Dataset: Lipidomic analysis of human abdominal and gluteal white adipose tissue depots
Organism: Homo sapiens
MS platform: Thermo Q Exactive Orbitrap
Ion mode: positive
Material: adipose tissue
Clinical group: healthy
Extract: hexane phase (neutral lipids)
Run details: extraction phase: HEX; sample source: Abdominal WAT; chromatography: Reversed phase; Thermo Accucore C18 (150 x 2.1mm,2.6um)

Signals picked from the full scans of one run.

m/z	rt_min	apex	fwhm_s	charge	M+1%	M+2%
708.447	10.59	4.5e5	19	-	-	-
1075.713	10.59	4.1e5	21	-	-	-
780.534	10.59	3.4e5	19	1	52	-
750.523	10.59	2.4e5	19	1	57	-
342.374	10.59	1.5e5	56	-	-	-
383.316	10.59	1.0e5	16	-	-	-
736.543	10.63	1.5e6	16	1	62	17
722.530	10.63	1.5e6	16	-	-	-
607.392	10.63	1.5e6	11	1	38	-
752.538	10.63	1.2e6	19	1	48	13
745.492	10.63	8.7e5	16	1	49	-
706.495	10.63	8.7e5	11	1	47	-
821.410	10.63	5.2e5	11	-	-	-
743.392	10.63	4.9e5	11	-	-	-
770.415	10.63	3.7e5	13	1	61	-
648.428	10.63	3.4e5	11	-	-	-
805.386	10.63	2.9e5	11	-	-	-
751.554	10.63	2.5e5	13	-	-	-
792.606	10.63	2.2e5	13	-	-	-
368.883	10.63	2.1e5	638	-	-	-
563.467	10.63	2.0e5	13	-	-	-
824.769	10.63	1.9e5	450	-	-	-
686.499	10.63	1.8e5	21	-	-	-
1070.759	10.63	1.7e5	13	-	-	-
371.327	10.63	1.4e5	32	-	-	-
268.212	10.63	1.3e5	590	-	-	-
280.236	10.63	1.1e5	458	-	-	-
685.486	10.68	4.8e5	13	-	-	-
708.577	10.68	4.0e5	19	-	-	-
354.285	10.68	3.3e5	631	-	-	-
668.620	10.68	2.9e5	19	-	-	-
1045.651	10.68	2.5e5	19	1	58	-
600.469	10.68	1.9e5	37	-	-	-
505.354	10.68	1.5e5	21	-	-	-
319.285	10.68	1.2e5	184	-	-	-
295.212	10.68	8.6e4	38	-	-	-
835.525	10.72	4.9e5	21	1	51	-
1076.716	10.72	2.7e5	21	-	-	-
564.500	10.77	7.2e5	11	-	-	-
547.473	10.77	6.3e5	11	1	32	-
278.894	10.77	1.0e5	179	-	-	-
514.377	10.77	8.5e4	123	-	-	-
544.424	10.77	8.4e4	83	-	-	-
582.510	10.81	9.3e5	16	1	45	-
608.526	10.81	8.4e5	16	1	40	-
587.466	10.81	6.3e5	13	1	45	-
613.482	10.81	4.0e5	19	-	-	-
337.274	10.81	1.2e5	24	-	-	-
552.198	10.81	8.3e4	112	-	-	-
865.769	10.81	6.5e4	30	-	-	-
344.244	10.81	6.2e4	27	-	-	-
614.484	10.86	3.0e5	107	-	-	-
300.896	10.86	2.4e5	330	-	-	-
533.455	10.86	1.8e5	13	-	-	-
629.457	10.86	1.3e5	14	-	-	-
656.550	10.86	1.0e5	64	-	-	-
307.857	10.86	9.6e4	85	-	-	-
528.499	10.86	8.4e4	16	-	-	-
795.728	10.86	6.9e4	16	-	-	-
522.525	10.90	2.4e5	11	-	-	-
642.473	10.90	6.2e4	16	-	-	-
290.867	10.95	1.3e5	662	-	-	-
317.886	10.95	1.2e5	160	-	-	-
550.219	10.99	3.6e5	13	1	49	30
1072.310	10.99	3.3e5	8	-	-	-
436.872	10.99	1.2e5	263	-	-	-
306.852	10.99	1.0e5	155	-	-	-
634.542	11.04	1.1e6	22	1	38	-
639.497	11.04	5.7e5	22	1	34	-
655.472	11.04	9.7e4	13	-	-	-
330.337	11.04	8.0e4	176	-	-	-
424.203	11.04	7.3e4	78	-	-	-
341.233	11.04	7.0e4	53	-	-	-
540.396	11.08	2.3e5	13	-	-	-
553.391	11.08	1.5e5	27	-	-	-
537.362	11.08	1.5e5	13	-	-	-
532.387	11.08	8.4e4	93	-	-	-
284.870	11.08	8.2e4	75	-	-	-
746.565	11.08	6.5e4	72	-	-	-
325.201	11.08	5.8e4	40	-	-	-
598.506	11.13	1.4e6	16	1	37	-
603.461	11.13	7.9e5	16	1	36	-
546.456	11.13	3.7e5	13	-	-	-
619.435	11.13	1.8e5	16	-	-	-
550.418	11.13	1.1e5	165	-	-	-
760.585	11.13	9.3e4	22	-	-	-
255.196	11.13	8.3e4	70	-	-	-
371.280	11.13	6.5e4	43	-	-	-
538.521	11.17	5.3e5	13	1	39	-
520.510	11.17	1.9e5	11	-	-	-
860.597	11.17	9.5e4	86	-	-	-
528.427	11.17	6.8e4	48	-	-	-
315.254	11.17	6.8e4	51	-	-	-
598.447	11.17	6.1e4	19	-	-	-
302.233	11.17	5.5e4	43	-	-	-
560.503	11.22	3.7e5	13	-	-	-
734.571	11.22	1.1e5	16	-	-	-
408.231	11.22	9.0e4	155	-	-	-
527.906	11.22	8.3e4	152	-	-	-
459.303	11.26	8.3e4	56	-	-	-
682.563	11.26	6.9e4	37	-	-	-
866.780	11.26	6.0e4	24	-	-	-
624.522	11.30	1.6e6	13	1	42	-
629.477	11.30	1.1e6	13	1	37	-
608.527	11.30	6.6e5	11	1	38	-
613.482	11.30	4.0e5	11	-	-	-
652.553	11.30	3.2e5	19	1	46	-
645.449	11.30	3.1e5	13	1	51	-
500.396	11.30	9.4e4	173	-	-	-
575.466	11.30	9.1e4	21	-	-	-
453.863	11.30	7.0e4	64	-	-	-
550.630	11.35	1.1e5	72	-	-	-
681.998	11.35	1.0e5	171	-	-	-
426.843	11.35	8.1e4	157	-	-	-
936.753	11.35	6.6e4	13	-	-	-
429.374	11.39	1.3e5	56	-	-	-
259.916	11.39	6.3e4	43	-	-	-
504.363	11.39	5.9e4	27	-	-	-
514.878	11.44	7.0e4	51	-	-	-
686.557	11.48	1.9e5	24	1	40	-
385.211	11.48	1.1e5	173	-	-	-
739.629	11.48	8.0e4	35	-	-	-
305.913	11.48	6.7e4	51	-	-	-
682.365	11.48	6.6e4	40	-	-	-
386.879	11.48	5.3e4	45	-	-	-
658.542	11.53	9.9e5	11	1	49	-
663.498	11.53	6.5e5	11	1	51	-
736.610	11.53	8.8e4	117	-	-	-
546.402	11.53	7.0e4	120	-	-	-
628.499	11.53	6.5e4	29	-	-	-
474.344	11.53	6.2e4	27	-	-	-
532.883	11.53	6.0e4	32	-	-	-
586.506	11.57	1.9e5	21	1	34	-
591.461	11.57	1.5e5	19	-	-	-
601.482	11.57	1.2e5	11	-	-	-
483.379	11.57	6.8e4	16	-	-	-
491.376	11.57	6.7e4	62	-	-	-
252.998	11.57	5.5e4	19	-	-	-
848.274	11.62	7.0e5	13	1	82	69
442.302	11.66	1.2e5	168	-	-	-
719.856	11.66	6.0e4	16	-	-	-
456.142	11.70	6.6e4	27	-	-	-
476.309	11.70	6.3e4	85	-	-	-
325.238	11.70	5.9e4	24	-	-	-
374.064	11.70	5.6e4	13	-	-	-
582.595	11.75	1.5e6	13	1	40	-
650.537	11.75	3.8e5	16	1	53	-
575.492	11.75	3.5e5	13	1	35	-
655.493	11.75	2.5e5	16	-	-	-
676.553	11.75	2.2e5	19	1	44	-
483.343	11.75	1.4e5	160	-	-	-
568.579	11.75	1.3e5	13	-	-	-
358.855	11.75	1.0e5	157	-	-	-
454.294	11.75	8.2e4	64	-	-	-
479.263	11.75	7.7e4	80	-	-	-
612.523	11.79	1.1e5	27	-	-	-
269.175	11.79	7.2e4	51	-	-	-
272.223	11.79	6.9e4	21	-	-	-
270.280	11.84	9.8e4	101	-	-	-
546.833	11.84	7.4e4	69	-	-	-
281.212	11.88	6.8e4	45	-	-	-
702.568	11.93	4.3e5	11	-	-	-
665.513	11.93	4.1e5	19	1	41	-
707.524	11.93	2.8e5	11	-	-	-
705.507	11.93	2.4e5	11	-	-	-
670.562	11.93	2.3e5	45	1	44	-
675.518	11.93	1.8e5	24	-	-	-
714.591	11.93	1.2e5	43	-	-	-
340.394	11.93	8.8e4	160	-	-	-
439.817	11.93	8.7e4	155	-	-	-
457.274	11.93	7.3e4	53	-	-	-
476.359	11.93	7.2e4	88	-	-	-
660.558	11.97	6.5e5	19	1	44	-
634.542	11.97	5.5e5	13	1	49	-
631.471	11.97	4.6e5	13	-	-	-
399.179	11.97	3.6e5	276	1	20	-
639.498	11.97	3.5e5	13	-	-	-
1147.330	11.97	2.2e5	11	-	-	-
964.784	11.97	7.6e4	11	-	-	-
710.474	12.01	6.2e5	13	1	58	-
623.370	12.01	3.3e5	11	-	-	-
676.528	12.01	1.8e5	11	-	-	-
285.243	12.01	1.7e5	59	-	-	-
938.767	12.01	1.5e5	21	1	66	-
722.594	12.01	1.1e5	11	-	-	-
702.416	12.01	8.4e4	16	-	-	-
371.328	12.01	6.7e4	93	-	-	-
795.728	12.01	6.4e4	53	-	-	-
344.244	12.01	6.3e4	43	-	-	-
605.455	12.06	7.3e5	13	1	40	-
612.558	12.06	5.5e5	352	-	-	-
744.171	12.06	3.6e5	16	1	66	56
549.489	12.06	3.0e5	16	-	-	-
311.258	12.06	2.7e5	19	-	-	-
633.489	12.06	2.6e5	13	-	-	-
486.380	12.06	8.5e4	147	-	-	-
279.181	12.06	7.4e4	117	-	-	-
363.294	12.06	7.1e4	67	-	-	-
341.233	12.06	6.8e4	16	-	-	-
341.269	12.06	6.8e4	88	-	-	-
